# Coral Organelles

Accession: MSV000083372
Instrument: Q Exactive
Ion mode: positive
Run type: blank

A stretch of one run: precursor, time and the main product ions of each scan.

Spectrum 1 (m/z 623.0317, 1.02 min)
331.952:14
393.970:24
413.976:13
415.966:12
455.986:18
475.994:20
477.991:40
540.005:94
558.016:33
623.032:100

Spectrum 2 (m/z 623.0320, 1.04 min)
331.953:12
393.969:23
413.977:13
415.970:15
455.986:20
475.991:23
477.989:41
540.005:100
558.016:30
623.032:89

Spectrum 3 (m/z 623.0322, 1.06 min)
393.968:26
413.974:14
415.972:17
455.987:18
475.992:22
477.989:41
540.005:93
541.007:12
558.017:36
623.031:100

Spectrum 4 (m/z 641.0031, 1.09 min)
291.927:5
477.988:5
500.003:4
517.997:8
537.006:4
540.005:9
601.926:5
602.020:100
603.027:22
637.976:5

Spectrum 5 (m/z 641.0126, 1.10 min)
127.978:7
286.938:6
332.953:6
347.116:6
452.056:9
582.001:9
602.017:100
602.961:6
603.016:28
604.008:6

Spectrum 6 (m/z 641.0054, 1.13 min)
188.973:6
540.016:14
540.992:8
542.024:7
582.015:19
602.023:100
602.107:7
603.027:40
638.945:6

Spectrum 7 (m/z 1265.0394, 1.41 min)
622.034:13
644.012:100
645.004:19
912.729:5
920.495:6
1047.708:5

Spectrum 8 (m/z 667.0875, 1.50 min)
244.899:6
269.942:5
290.010:5
362.857:4
540.004:15
621.959:9
622.033:100
622.210:6
623.028:15
648.982:5

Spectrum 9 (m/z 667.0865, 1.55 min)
332.974:4
458.010:5
477.988:5
539.977:6
540.014:12
582.032:4
602.025:8
621.881:5
622.033:100
623.033:15

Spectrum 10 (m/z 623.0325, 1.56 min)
331.954:14
393.971:26
413.979:16
415.974:16
455.990:22
475.995:23
477.992:41
540.010:100
558.021:33
623.041:91

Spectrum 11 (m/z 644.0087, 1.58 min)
254.930:8
286.937:8
393.970:15
539.997:11
583.023:18
602.027:100
603.031:11
617.967:8
639.961:8
644.010:59

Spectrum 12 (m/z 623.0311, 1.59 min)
393.971:20
413.980:12
415.974:15
455.990:18
475.995:21
477.990:35
540.008:100
541.011:13
558.019:31
623.034:98

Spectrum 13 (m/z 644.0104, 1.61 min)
455.962:11
518.007:16
540.008:12
562.010:15
582.008:10
602.011:100
602.975:7
603.017:17
637.965:12
644.003:55

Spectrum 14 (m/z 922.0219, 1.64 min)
302.072:3
319.026:2
334.070:3
622.019:2
644.013:5
749.952:2
789.883:2
922.016:100

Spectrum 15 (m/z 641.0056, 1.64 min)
263.938:5
309.932:5
490.975:5
518.030:6
540.016:8
582.003:8
601.950:7
602.022:100
603.029:15
641.005:10

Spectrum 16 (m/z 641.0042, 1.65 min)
125.992:9
389.991:5
501.916:7
518.008:7
528.015:4
582.032:15
602.021:100
603.018:12
622.053:9
641.003:16

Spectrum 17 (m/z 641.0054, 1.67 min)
106.041:4
458.983:5
539.997:6
582.010:5
602.021:100
603.027:12
604.030:7
622.026:4
637.951:5
641.005:13

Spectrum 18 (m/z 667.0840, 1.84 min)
232.922:5
272.078:3
380.219:4
437.982:4
540.003:13
602.009:6
604.787:3
622.025:100
623.040:17
624.040:5

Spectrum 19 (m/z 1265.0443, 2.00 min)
526.529:4
622.023:12
627.300:4
643.903:8
644.010:100
645.012:24
785.658:4

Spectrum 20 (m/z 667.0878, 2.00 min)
158.997:5
274.925:5
289.949:6
331.961:5
540.003:7
602.030:10
621.906:6
622.029:100
623.021:16
624.026:5

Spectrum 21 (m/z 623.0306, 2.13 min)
393.969:22
413.977:16
415.974:14
455.987:19
475.994:24
477.989:40
540.006:100
541.009:13
558.017:35
623.033:97

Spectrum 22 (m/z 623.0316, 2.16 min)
393.964:18
413.968:15
415.963:13
455.976:15
475.985:20
477.981:37
539.997:94
541.003:13
558.007:32
623.024:100

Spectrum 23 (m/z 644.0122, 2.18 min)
455.975:8
518.004:16
520.004:7
541.999:7
562.009:11
582.014:11
602.023:100
603.038:18
639.958:7
644.007:50

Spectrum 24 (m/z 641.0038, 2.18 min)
160.916:5
280.980:11
393.971:6
538.002:5
582.017:16
597.976:5
602.018:100
603.020:16
631.478:6
637.972:5

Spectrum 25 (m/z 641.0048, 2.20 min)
309.979:6
330.978:6
455.999:9
518.017:9
540.001:7
582.009:17
602.015:100
603.022:14
637.975:6
641.004:9

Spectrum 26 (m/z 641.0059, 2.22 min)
251.101:4
346.033:3
518.008:5
540.016:8
562.003:5
582.013:9
602.021:100
602.952:4
603.033:7
623.018:4

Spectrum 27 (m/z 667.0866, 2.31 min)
275.078:3
477.991:6
521.981:3
540.001:5
541.658:3
602.030:16
622.029:100
622.891:3
623.037:12

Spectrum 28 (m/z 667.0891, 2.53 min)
230.932:5
410.807:6
455.965:5
477.991:6
539.985:9
540.016:8
582.017:5
602.029:13
622.032:100
623.041:11

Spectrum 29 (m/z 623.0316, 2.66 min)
393.969:24
413.975:17
415.973:16
455.987:18
475.993:23
477.990:42
540.005:100
541.009:11
558.016:34
623.031:84

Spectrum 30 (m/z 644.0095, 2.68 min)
331.952:12
455.990:17
517.994:12
540.005:11
541.992:10
582.011:13
602.021:100
603.021:17
619.953:10
644.011:85
